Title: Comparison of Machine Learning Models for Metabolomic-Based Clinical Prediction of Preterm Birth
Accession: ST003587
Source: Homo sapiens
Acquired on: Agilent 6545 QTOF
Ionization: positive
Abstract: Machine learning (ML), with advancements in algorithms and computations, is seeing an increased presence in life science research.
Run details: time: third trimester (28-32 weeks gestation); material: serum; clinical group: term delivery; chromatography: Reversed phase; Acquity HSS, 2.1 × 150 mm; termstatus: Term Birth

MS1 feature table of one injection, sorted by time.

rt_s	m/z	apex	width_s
455	616.369	7.1e2	9
455	682.440	6.3e2	9
456	506.806	1.6e3	9
456	302.213	1.8e3	3
456	637.411	1.6e3	9
456	725.463	1.4e3	10
456	572.344	1.2e3	9
456	593.385	8.0e2	9
456	248.162	7.2e2	3
456	239.125	1.8e3	5
456	68.993	1.6e3	61
456	148.562	6.0e2	5
457	407.202	3.6e3	4
457	289.176	1.0e3	3
457	185.154	6.6e2	5
458	332.182	1.1e3	4
458	409.218	2.5e3	5
458	281.135	1.2e3	8
458	367.171	1.0e3	4
459	335.182	3.6e3	4
459	345.202	1.1e3	5
459	172.169	8.2e2	4
459	133.557	6.6e2	4
459	89.507	2.3e3	73
459	288.289	1.8e3	4
459	505.333	9.0e2	7
460	286.143	4.5e3	4
460	491.281	7.5e2	12
460	447.255	7.4e2	18
461	98.096	1.4e3	4
461	329.133	7.1e2	4
461	277.140	3.0e3	8
461	267.158	2.7e3	4
461	182.575	2.4e3	3
461	315.215	9.4e2	7
461	203.088	6.8e2	3
462	289.140	2.3e3	4
462	316.187	6.6e2	3
463	268.188	2.9e3	8
463	206.117	2.1e3	4
463	203.104	1.6e3	4
463	181.122	8.0e2	4
463	425.242	6.7e2	10
463	469.268	6.6e2	11
463	343.294	2.0e3	3
463	279.156	3.6e3	5
463	231.062	3.0e3	4
463	519.291	1.4e3	3
463	253.140	1.1e3	5
463	163.038	9.0e2	4
463	395.202	7.5e2	9
464	483.255	3.6e3	12
464	297.130	9.9e2	5
464	288.645	9.0e2	4
464	423.196	1.2e3	11
465	271.189	1.0e3	4
465	289.200	1.2e3	3
465	162.128	7.5e2	4
466	304.283	2.8e3	3
466	180.102	7.9e2	4
466	329.193	8.0e2	4
467	302.268	3.2e3	4
467	347.145	9.5e2	4
468	363.213	8.8e2	5
468	394.218	6.6e2	8
469	172.169	1.6e3	4
469	132.003	1.7e3	86
469	283.151	1.2e3	4
470	313.161	1.7e3	4
470	281.171	1.5e3	12
471	250.114	9.9e2	6
471	180.136	2.2e3	4
471	209.114	8.8e2	11
471	484.258	7.9e2	12
472	253.176	3.1e3	3
472	251.124	1.6e3	6
472	667.418	6.4e2	13
472	247.166	1.2e3	4
472	393.187	9.0e2	6
472	369.225	6.3e2	8
472	200.164	1.8e3	4
472	411.197	6.9e2	4
473	304.283	2.5e3	4
473	579.360	2.0e3	11
473	381.187	3.4e3	4
473	601.364	1.3e3	10
473	397.181	1.3e3	4
473	623.388	1.1e3	13
474	223.063	1.5e3	4
474	557.840	1.2e3	10
474	601.866	7.4e2	9
474	492.316	7.1e2	11
474	329.134	6.1e2	4
475	579.853	9.6e2	9
475	345.166	6.4e2	9
475	513.312	2.7e3	11
475	322.200	1.7e3	4
475	583.253	8.9e2	4
475	204.138	6.6e2	4
475	344.182	6.4e2	3
